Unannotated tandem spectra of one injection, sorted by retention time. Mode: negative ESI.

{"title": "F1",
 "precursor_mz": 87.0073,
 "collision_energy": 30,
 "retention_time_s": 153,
 "peakList": [[51.0213,151],[60.5771,148],[71.4622,358],[87.0075,999]]}

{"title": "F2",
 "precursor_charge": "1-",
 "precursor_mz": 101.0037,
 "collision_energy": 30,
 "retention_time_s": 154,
 "peakList": [[67.5987,67],[71.3598,178],[101.0037,999]]}

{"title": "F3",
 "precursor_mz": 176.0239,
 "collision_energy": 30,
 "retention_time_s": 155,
 "peakList": [[72.9917,84],[75.0074,47],[78.9574,881],[100.0078,273],[101.0037,999],[113.0008,30],[131.0137,66],[132.0338,45],[133.0295,122],[145.0287,86],[146.0259,646],[146.9595,202],[158.9249,343],[174.0090,54]]}

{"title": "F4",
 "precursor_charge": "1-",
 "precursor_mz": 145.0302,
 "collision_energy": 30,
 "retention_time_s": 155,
 "peakList": [[87.0244,257],[91.0695,79],[101.0036,215],[145.0300,999]]}

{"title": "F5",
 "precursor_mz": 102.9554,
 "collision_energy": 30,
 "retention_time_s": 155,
 "peakList": [[57.0333,420],[73.0283,999],[77.8179,199]]}

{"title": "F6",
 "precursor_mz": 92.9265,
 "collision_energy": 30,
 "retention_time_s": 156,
 "peakList": [[66.2251,145],[70.4565,668],[92.9266,999]]}

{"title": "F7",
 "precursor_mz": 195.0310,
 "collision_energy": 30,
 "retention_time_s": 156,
 "peakList": [[89.0043,31],[96.9683,26],[130.9911,35],[154.0603,31],[158.8449,23],[160.8403,999]]}

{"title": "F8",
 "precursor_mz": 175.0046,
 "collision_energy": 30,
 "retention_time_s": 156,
 "peakList": [[58.9965,23],[72.9917,186],[75.0074,87],[100.0078,289],[101.0036,621],[117.0353,55],[118.9647,65],[127.1472,24],[130.9424,192],[132.0338,31],[145.0287,241],[146.0259,511],[146.9594,999],[166.1252,24]]}

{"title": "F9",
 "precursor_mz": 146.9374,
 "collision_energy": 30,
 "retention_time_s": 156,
 "peakList": [[56.8109,839],[63.2809,839],[63.4105,803],[72.9609,924],[80.7048,821],[82.7352,991],[94.7160,999],[114.1141,904],[122.3176,920],[124.7423,912],[129.3276,883]]}

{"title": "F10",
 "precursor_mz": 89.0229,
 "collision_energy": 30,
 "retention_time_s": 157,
 "peakList": [[59.0516,9],[60.9920,10],[71.0123,34],[72.9916,18],[87.0075,18],[89.0233,999]]}

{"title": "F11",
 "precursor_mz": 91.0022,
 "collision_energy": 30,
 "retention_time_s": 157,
 "peakList": [[72.9632,999],[81.8431,927],[84.5512,920]]}

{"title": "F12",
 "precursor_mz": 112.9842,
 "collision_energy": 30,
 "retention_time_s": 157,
 "peakList": [[68.9942,999],[112.9848,57]]}

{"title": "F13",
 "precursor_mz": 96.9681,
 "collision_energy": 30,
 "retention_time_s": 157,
 "peakList": [[78.9574,999],[79.9556,21]]}

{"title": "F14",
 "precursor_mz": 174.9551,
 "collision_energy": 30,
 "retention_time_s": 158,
 "peakList": [[72.9918,226],[75.0074,167],[100.0079,264],[101.0036,606],[103.9180,28],[117.0353,49],[118.9647,101],[130.9426,244],[132.0338,29],[137.0324,28],[141.8128,26],[145.0285,231],[146.0258,456],[146.9593,999]]}

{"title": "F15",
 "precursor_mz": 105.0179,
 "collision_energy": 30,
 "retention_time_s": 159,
 "peakList": [[59.0125,220],[72.9916,630],[75.0074,135],[101.9391,31],[105.0178,999]]}

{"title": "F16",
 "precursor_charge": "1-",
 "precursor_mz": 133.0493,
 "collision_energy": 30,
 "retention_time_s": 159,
 "peakList": [[71.0123,369],[76.9514,329],[92.0241,310],[107.0350,668],[133.0498,999]]}

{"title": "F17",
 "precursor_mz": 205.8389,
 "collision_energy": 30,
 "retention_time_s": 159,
 "peakList": [[72.9916,109],[75.0074,94],[101.0036,172],[116.0153,45],[117.0353,69],[125.8717,769],[130.0166,65],[131.0137,168],[157.8619,999],[159.0084,122],[160.8402,318],[161.8492,539],[176.0361,95],[176.9725,107]]}

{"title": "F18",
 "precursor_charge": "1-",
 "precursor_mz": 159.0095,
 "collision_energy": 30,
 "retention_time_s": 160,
 "peakList": [[61.9871,18],[72.9916,11],[75.0074,17],[88.9460,10],[97.0644,20],[98.0229,32],[100.0078,62],[101.0037,191],[107.9993,9],[115.0190,18],[130.9825,47],[159.0102,999]]}

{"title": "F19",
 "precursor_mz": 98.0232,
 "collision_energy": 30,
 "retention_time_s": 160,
 "peakList": [[78.9574,999],[79.9556,31],[98.0229,74]]}

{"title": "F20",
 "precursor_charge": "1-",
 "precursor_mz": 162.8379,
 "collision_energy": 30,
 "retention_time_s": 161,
 "peakList": [[72.9916,30],[87.0051,104],[101.0036,67],[117.9984,55],[119.0140,109],[125.8718,35],[157.8621,40],[160.8422,44],[162.8380,999]]}

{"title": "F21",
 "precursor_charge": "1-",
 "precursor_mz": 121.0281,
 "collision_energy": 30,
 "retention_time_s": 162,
 "peakList": [[53.3217,37],[71.7012,51],[71.8361,32],[121.0281,999]]}

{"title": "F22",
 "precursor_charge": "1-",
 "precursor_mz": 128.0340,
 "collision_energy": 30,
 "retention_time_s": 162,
 "peakList": [[59.9118,189],[63.5770,197],[64.5788,215],[70.1211,257],[71.5632,334],[92.0200,229],[128.0344,999]]}

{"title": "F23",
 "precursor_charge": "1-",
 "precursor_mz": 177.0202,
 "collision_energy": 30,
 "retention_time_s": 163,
 "peakList": [[78.9574,876],[100.0078,100],[101.0036,999],[112.9996,24],[131.0135,59],[132.0338,21],[133.0294,136],[134.0246,23],[141.8673,64],[146.0257,305],[158.9248,311],[174.0069,29],[175.0039,174]]}

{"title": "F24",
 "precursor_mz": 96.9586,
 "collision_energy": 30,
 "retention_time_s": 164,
 "peakList": [[78.9574,999],[79.9556,29],[96.9584,680]]}

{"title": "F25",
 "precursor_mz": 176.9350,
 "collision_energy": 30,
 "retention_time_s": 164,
 "peakList": [[78.9575,810],[92.9947,23],[100.0078,134],[101.0036,999],[113.0008,20],[131.0148,60],[133.0294,159],[141.8676,73],[146.0258,379],[158.9247,293],[174.0090,22],[175.0040,164],[176.9346,412]]}

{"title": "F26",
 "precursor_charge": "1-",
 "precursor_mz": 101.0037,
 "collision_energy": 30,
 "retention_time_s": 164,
 "peakList": [[57.0329,81],[58.1147,71],[62.2611,68],[72.6921,73],[73.7943,64],[75.4767,72],[95.7287,62],[101.0036,999]]}

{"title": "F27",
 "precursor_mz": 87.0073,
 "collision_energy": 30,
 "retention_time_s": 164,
 "peakList": [[65.0111,141],[66.2573,173],[70.2921,729],[76.3746,155],[87.0073,999]]}

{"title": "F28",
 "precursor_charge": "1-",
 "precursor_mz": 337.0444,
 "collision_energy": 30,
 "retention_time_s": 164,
 "peakList": [[63.9281,32],[78.9574,110],[111.0186,999],[146.9373,45],[152.9941,134],[158.9209,29],[225.0163,73],[262.9179,31],[278.7412,33],[294.0378,86],[299.9847,33],[320.9312,31],[337.0440,197]]}

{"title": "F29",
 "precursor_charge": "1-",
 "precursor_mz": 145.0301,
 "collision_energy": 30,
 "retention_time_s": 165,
 "peakList": [[60.9446,64],[74.0699,62],[82.9985,68],[87.0244,189],[101.0036,215],[137.0796,64],[145.0298,999]]}

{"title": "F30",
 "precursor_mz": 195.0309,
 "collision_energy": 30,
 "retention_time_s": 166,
 "peakList": [[89.0034,23],[130.9903,28],[160.8403,999]]}

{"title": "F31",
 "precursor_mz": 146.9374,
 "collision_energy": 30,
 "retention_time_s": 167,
 "peakList": [[52.8991,400],[82.0570,427],[101.0036,583],[102.9472,999]]}

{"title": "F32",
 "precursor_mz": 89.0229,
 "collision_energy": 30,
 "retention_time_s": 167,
 "peakList": [[60.9915,10],[71.0123,29],[72.9916,12],[87.0075,24],[89.0233,999]]}

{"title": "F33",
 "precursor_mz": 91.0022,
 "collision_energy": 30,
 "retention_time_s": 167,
 "peakList": [[73.4307,954],[79.2262,999],[88.2901,950]]}

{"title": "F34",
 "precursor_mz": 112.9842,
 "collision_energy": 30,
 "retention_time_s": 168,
 "peakList": [[68.9943,999],[112.9837,55]]}

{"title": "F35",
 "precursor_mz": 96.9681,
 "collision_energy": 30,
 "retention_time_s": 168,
 "peakList": [[78.9574,999],[79.9557,26]]}

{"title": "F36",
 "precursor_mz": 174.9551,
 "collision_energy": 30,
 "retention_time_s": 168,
 "peakList": [[59.0125,97],[71.0123,227],[72.9917,195],[75.0074,89],[100.0069,305],[101.0037,660],[115.0026,46],[117.0353,58],[118.9647,62],[130.0181,33],[130.9426,272],[145.0285,261],[146.0258,426],[146.9593,999]]}

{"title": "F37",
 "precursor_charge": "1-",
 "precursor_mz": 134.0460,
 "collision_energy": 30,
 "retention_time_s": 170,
 "peakList": [[52.4592,52],[59.7012,57],[63.7172,55],[67.1048,52],[67.7518,62],[69.8052,397],[75.0074,62],[97.7226,117],[107.0350,165],[134.0467,999]]}

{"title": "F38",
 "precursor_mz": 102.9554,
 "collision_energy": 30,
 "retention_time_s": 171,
 "peakList": [[50.0744,124],[57.0333,999],[58.9931,204],[72.9644,159]]}

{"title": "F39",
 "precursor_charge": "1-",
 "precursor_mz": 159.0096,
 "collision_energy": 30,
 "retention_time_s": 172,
 "peakList": [[56.0677,10],[65.0927,9],[75.0074,13],[78.9574,10],[100.0077,65],[101.0036,167],[102.9868,10],[114.9874,9],[116.0165,16],[130.9824,33],[141.8673,14],[145.9339,9],[159.0102,999]]}

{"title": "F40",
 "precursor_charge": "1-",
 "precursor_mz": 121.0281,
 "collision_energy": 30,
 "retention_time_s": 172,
 "peakList": [[50.2732,33],[53.7135,38],[71.7029,50],[77.1304,36],[87.5084,33],[90.5598,34],[105.0832,34],[121.0281,999]]}

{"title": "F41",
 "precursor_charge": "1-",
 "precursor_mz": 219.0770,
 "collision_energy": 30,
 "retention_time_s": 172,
 "peakList": [[75.0074,21],[101.0036,35],[112.9837,23],[157.0765,999],[158.0787,65],[175.0874,66],[189.8922,20],[201.0672,46],[219.0758,182]]}

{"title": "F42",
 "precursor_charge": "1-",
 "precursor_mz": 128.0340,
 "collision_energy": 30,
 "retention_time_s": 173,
 "peakList": [[54.6500,293],[56.4777,328],[71.5638,576],[73.2145,351],[122.8790,282],[128.0344,999]]}

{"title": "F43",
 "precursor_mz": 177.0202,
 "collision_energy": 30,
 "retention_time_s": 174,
 "peakList": [[75.0074,21],[78.9574,875],[92.9938,33],[100.0077,134],[101.0036,999],[113.0008,32],[131.0151,57],[133.0294,140],[141.8677,94],[146.0259,385],[158.9246,302],[175.0041,193]]}

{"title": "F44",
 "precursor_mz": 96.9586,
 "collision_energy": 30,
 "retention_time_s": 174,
 "peakList": [[78.9574,999],[79.9555,27],[96.9584,671]]}

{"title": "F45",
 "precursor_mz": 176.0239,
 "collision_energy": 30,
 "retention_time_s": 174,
 "peakList": [[72.9916,63],[75.0074,60],[78.9574,701],[100.0078,316],[101.0037,999],[118.9647,46],[131.0140,69],[132.0338,45],[133.0295,106],[145.0287,108],[146.0259,620],[146.9594,259],[158.9248,245],[174.0090,47]]}

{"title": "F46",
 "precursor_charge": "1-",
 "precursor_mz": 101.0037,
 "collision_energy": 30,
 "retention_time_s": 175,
 "peakList": [[52.2845,74],[55.0132,77],[60.5083,81],[71.6551,121],[83.2198,67],[95.4202,66],[101.0036,999]]}

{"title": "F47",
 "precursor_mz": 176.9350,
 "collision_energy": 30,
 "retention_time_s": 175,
 "peakList": [[78.9574,724],[92.9947,27],[100.0076,140],[101.0036,999],[102.0075,26],[113.0008,30],[131.0151,46],[133.0296,132],[141.8672,78],[146.0258,414],[158.9247,255],[175.0040,172],[176.9346,390]]}

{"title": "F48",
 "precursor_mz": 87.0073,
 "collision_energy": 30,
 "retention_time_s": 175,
 "peakList": [[52.1986,170],[52.3301,173],[59.5096,172],[71.2935,604],[79.6507,185],[83.9388,178],[87.0073,999]]}

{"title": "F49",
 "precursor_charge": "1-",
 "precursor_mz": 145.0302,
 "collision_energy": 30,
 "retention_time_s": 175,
 "peakList": [[65.0370,78],[71.0009,68],[87.0244,311],[101.0036,262],[121.9847,71],[145.0299,999]]}

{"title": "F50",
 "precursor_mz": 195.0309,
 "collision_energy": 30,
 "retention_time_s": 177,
 "peakList": [[89.0041,32],[130.9911,36],[158.8449,22],[160.8403,999]]}

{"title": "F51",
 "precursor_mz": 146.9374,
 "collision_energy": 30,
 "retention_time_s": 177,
 "peakList": [[68.0219,465],[101.0036,631],[102.9472,999],[145.1528,446]]}

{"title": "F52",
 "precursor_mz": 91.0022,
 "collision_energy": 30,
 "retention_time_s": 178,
 "peakList": [[65.2759,701],[70.6256,634],[72.6116,999]]}

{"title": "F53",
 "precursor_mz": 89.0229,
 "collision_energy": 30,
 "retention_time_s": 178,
 "peakList": [[71.0123,23],[72.9916,11],[87.0075,13],[89.0233,999]]}

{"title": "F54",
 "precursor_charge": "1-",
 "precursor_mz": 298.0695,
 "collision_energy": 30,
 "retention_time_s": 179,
 "peakList": [[78.9574,999],[91.9154,26],[96.9683,308],[135.0295,26],[153.0659,25],[167.0572,33],[222.2723,25],[298.0716,506]]}

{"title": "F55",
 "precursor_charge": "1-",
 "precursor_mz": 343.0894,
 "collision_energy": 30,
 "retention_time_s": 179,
 "peakList": [[71.8847,76],[75.0074,135],[135.0294,224],[245.1431,35],[251.1792,36],[267.0748,999],[268.0753,77]]}

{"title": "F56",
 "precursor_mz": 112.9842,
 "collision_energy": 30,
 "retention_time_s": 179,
 "peakList": [[68.9943,999],[72.9632,21],[112.9838,66]]}

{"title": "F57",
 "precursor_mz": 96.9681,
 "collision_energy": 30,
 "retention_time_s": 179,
 "peakList": [[78.9574,999],[79.9564,29]]}

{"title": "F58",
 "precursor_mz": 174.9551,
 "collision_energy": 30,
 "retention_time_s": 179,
 "peakList": [[71.0123,28],[72.9917,219],[75.0074,133],[100.0079,366],[101.0036,793],[103.9190,29],[116.0390,29],[117.0353,61],[118.9647,91],[130.9428,206],[145.0285,288],[146.0259,475],[146.9594,999],[151.0773,29]]}

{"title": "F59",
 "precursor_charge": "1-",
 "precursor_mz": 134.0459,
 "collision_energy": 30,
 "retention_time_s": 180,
 "peakList": [[59.1460,46],[61.7480,48],[71.5506,85],[92.0241,102],[107.0350,186],[134.0467,999]]}

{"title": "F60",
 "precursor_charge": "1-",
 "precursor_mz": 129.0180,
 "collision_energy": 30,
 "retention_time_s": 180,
 "peakList": [[50.7010,212],[63.8220,221],[70.3360,999],[78.4283,206],[85.0274,343],[88.1785,230],[98.6863,210]]}

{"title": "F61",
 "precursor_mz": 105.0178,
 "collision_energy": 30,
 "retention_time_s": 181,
 "peakList": [[59.0125,137],[72.9916,583],[75.0074,83],[105.0178,999]]}

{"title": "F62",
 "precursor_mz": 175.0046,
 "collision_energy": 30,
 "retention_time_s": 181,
 "peakList": [[54.9092,26],[72.9916,222],[75.0074,119],[87.0244,28],[100.0079,415],[101.0037,745],[117.0353,52],[118.9647,88],[130.9429,183],[145.0286,237],[146.0258,608],[146.9593,999],[170.0333,29]]}

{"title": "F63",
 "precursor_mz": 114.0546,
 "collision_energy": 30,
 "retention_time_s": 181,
 "peakList": [[54.0813,70],[64.7440,59],[68.9943,999],[71.0123,72],[71.6707,124],[80.5084,62],[105.3094,66]]}

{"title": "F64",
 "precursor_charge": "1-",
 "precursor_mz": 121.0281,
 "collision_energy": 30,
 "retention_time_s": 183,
 "peakList": [[50.4893,34],[56.8861,38],[64.6655,36],[65.6038,38],[69.7218,241],[121.0282,999]]}

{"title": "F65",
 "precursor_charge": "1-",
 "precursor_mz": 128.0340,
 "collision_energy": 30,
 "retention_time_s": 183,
 "peakList": [[50.2067,207],[52.4517,215],[70.2214,999],[75.0259,222],[97.7226,229],[116.0271,184],[128.0344,571]]}

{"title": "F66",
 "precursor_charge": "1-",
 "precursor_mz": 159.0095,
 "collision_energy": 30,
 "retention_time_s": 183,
 "peakList": [[71.0123,45],[75.0068,11],[83.0121,26],[88.0388,28],[97.0644,16],[100.0069,57],[101.0036,158],[114.0552,70],[115.0190,12],[116.0698,28],[130.9824,40],[159.0102,999]]}

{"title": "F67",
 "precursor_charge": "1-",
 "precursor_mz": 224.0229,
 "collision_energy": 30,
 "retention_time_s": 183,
 "peakList": [[72.0439,27],[88.0388,139],[89.0233,36],[116.0698,111],[160.0595,999],[161.0630,35],[179.0540,22],[187.8708,21],[224.0239,38]]}

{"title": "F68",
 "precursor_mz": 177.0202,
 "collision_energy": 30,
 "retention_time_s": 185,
 "peakList": [[57.9968,24],[71.9981,21],[78.9574,746],[92.9938,32],[100.0078,137],[101.0036,999],[113.0008,32],[131.0151,82],[133.0295,155],[134.0260,24],[146.0259,303],[158.9248,284],[174.0090,32],[175.0041,213]]}

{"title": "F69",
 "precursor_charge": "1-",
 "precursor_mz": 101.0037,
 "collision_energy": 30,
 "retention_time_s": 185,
 "peakList": [[59.3688,74],[65.9824,64],[72.3319,87],[78.1852,68],[87.4681,81],[101.0036,999]]}

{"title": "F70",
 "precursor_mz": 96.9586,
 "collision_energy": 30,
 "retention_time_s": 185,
 "peakList": [[78.9574,999],[79.9557,33],[96.9584,842]]}

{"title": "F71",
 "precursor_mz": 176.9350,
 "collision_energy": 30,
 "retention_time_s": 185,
 "peakList": [[78.9574,592],[92.9947,23],[100.0076,137],[101.0035,999],[113.0008,41],[131.0154,54],[132.0338,21],[133.0293,117],[146.0257,364],[158.9245,245],[175.0038,177],[176.9344,322]]}

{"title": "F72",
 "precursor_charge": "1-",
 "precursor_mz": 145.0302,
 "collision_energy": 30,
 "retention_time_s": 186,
 "peakList": [[87.0244,200],[101.0036,194],[131.0037,67],[145.0301,999]]}

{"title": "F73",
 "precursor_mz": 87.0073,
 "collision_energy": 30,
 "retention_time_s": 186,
 "peakList": [[60.3732,261],[71.8899,241],[76.4564,235],[87.0075,999]]}

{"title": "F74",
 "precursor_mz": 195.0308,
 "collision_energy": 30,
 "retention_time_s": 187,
 "peakList": [[61.0087,22],[89.0034,41],[114.0552,180],[115.0576,27],[116.0591,21],[130.9908,39],[160.8403,999]]}

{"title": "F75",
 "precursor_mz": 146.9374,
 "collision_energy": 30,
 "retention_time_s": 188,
 "peakList": [[64.6531,490],[71.6730,884],[72.6697,475],[73.7306,420],[90.6023,487],[99.1229,469],[102.9472,999],[103.7534,450],[109.2081,488]]}

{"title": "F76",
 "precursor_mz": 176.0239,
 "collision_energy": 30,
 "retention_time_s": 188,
 "peakList": [[72.9910,35],[75.0074,34],[78.9575,538],[100.0069,322],[101.0037,999],[117.0353,41],[118.9647,37],[131.0142,68],[133.0297,111],[145.0287,64],[146.0260,640],[146.9594,236],[158.9249,204],[174.0089,61]]}

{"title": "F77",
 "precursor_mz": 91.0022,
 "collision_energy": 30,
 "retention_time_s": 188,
 "peakList": [[56.4378,999],[58.8674,852],[88.4966,995]]}

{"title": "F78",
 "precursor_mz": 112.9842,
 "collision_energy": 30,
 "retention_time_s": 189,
 "peakList": [[68.9943,999],[112.9837,48]]}

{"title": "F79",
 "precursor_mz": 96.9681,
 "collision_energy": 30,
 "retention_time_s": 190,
 "peakList": [[78.9574,999],[79.9557,31]]}

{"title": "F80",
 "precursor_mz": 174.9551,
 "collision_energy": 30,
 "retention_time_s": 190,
 "peakList": [[72.9915,163],[75.0075,107],[87.0252,24],[100.0069,353],[101.0036,684],[117.0353,87],[118.9647,79],[130.0181,33],[130.9427,194],[132.0338,30],[145.0284,305],[146.0260,464],[146.9594,999],[154.9915,25]]}

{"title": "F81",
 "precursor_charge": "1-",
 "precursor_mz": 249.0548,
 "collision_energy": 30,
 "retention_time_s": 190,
 "peakList": [[74.0233,369],[83.0595,152],[99.0543,765],[112.9848,216],[127.0494,476],[171.0410,999],[192.0322,210],[203.0670,155],[215.0660,219]]}

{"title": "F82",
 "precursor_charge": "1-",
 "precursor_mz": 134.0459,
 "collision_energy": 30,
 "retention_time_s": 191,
 "peakList": [[57.0137,69],[71.4536,154],[75.6411,63],[80.7185,61],[96.7504,71],[107.0350,178],[107.5208,71],[134.0466,999]]}

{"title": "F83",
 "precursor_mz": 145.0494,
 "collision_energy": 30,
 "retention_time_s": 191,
 "peakList": [[69.0285,351],[72.9638,307],[87.0244,949],[101.0036,999],[127.9273,338]]}

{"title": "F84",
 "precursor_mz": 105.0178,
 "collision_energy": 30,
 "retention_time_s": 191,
 "peakList": [[59.0125,138],[72.9917,612],[75.0068,99],[99.9328,51],[105.0178,999]]}

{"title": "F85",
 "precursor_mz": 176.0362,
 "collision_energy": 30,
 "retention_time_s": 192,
 "peakList": [[72.9916,29],[75.0074,45],[78.9574,503],[92.9938,27],[100.0078,301],[101.0036,999],[131.0148,61],[133.0298,57],[145.0284,74],[146.0258,624],[146.9593,92],[158.9246,173],[174.0090,52],[176.0361,87]]}

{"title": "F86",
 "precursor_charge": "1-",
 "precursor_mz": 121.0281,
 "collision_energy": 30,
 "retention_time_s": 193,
 "peakList": [[52.3452,35],[61.3045,36],[71.3221,73],[81.6986,35],[102.2228,33],[121.0280,999]]}

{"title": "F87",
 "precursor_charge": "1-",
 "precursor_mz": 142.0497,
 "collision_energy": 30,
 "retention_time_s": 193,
 "peakList": [[53.6254,361],[54.4898,355],[56.5240,352],[61.9510,335],[78.6422,306],[111.1329,355],[142.0502,999]]}

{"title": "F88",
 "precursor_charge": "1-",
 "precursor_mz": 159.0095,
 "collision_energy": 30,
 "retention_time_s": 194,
 "peakList": [[57.0329,9],[72.9916,12],[75.0074,17],[97.0644,19],[100.0076,74],[101.0036,202],[102.9868,12],[110.8955,9],[114.9874,18],[116.0022,13],[130.9824,72],[159.0102,999]]}

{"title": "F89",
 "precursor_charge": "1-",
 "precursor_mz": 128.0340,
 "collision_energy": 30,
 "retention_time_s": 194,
 "peakList": [[53.3930,223],[71.3078,548],[73.2865,205],[73.5921,186],[76.3746,196],[87.9363,236],[114.7749,209],[115.2076,191],[128.0340,999]]}

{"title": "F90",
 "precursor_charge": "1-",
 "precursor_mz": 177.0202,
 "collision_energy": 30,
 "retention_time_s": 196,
 "peakList": [[78.9574,555],[100.0078,131],[101.0036,999],[131.0149,60],[133.0295,96],[141.8676,54],[146.0259,313],[158.9246,198],[174.0069,26],[175.0039,168]]}

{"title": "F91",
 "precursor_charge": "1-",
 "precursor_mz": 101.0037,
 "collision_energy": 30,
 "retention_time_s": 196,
 "peakList": [[52.3538,55],[57.0333,62],[71.5058,109],[78.4224,69],[101.0035,999]]}

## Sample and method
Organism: Homo sapiens
Instrument: Agilent 6545 QTOF
Genotype: control (empty vector)
Extract: 80% methanol
Strain: MDA-MB-231
Material: breast cancer cells
Sample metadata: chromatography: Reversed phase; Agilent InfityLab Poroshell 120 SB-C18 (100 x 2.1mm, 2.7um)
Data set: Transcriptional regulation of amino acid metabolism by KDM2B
